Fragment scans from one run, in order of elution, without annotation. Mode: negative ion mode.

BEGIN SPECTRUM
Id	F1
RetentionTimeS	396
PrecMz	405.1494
212.075|1.00
213.080|0.07
303.027|0.03
END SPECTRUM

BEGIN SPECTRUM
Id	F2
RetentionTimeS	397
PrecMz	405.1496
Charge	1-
212.075|1.00
213.078|0.08
END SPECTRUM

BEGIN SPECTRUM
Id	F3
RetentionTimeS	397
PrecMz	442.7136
126.905|1.00
150.058|0.74
212.077|0.98
END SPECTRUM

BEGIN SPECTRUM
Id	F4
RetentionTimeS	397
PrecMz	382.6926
126.904|1.00
END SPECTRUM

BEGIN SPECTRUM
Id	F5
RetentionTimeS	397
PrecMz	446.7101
126.906|0.74
138.941|1.00
140.937|0.78
END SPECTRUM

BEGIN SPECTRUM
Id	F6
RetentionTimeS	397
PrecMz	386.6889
169.057|1.00
END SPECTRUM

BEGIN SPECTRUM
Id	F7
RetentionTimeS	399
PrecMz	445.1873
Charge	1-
126.905|0.76
138.940|1.00
140.939|0.77
END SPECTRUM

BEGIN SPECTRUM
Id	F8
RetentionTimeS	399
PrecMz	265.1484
265.149|1.00
END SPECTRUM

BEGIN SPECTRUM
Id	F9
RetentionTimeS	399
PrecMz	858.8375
126.905|1.00
END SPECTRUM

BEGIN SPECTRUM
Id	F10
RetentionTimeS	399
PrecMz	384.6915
119.051|1.00
END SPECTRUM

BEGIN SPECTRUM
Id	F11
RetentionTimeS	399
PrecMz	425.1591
125.026|0.69
126.904|1.00
END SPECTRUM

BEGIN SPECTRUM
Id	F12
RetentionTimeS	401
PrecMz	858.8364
126.905|1.00
END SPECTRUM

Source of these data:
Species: Asparagopsis taxiformis
MS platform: Bruker timsTOF
This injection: sampling year: 2023; material: gametophyte thalli; time: Winter; temp: 17
Study: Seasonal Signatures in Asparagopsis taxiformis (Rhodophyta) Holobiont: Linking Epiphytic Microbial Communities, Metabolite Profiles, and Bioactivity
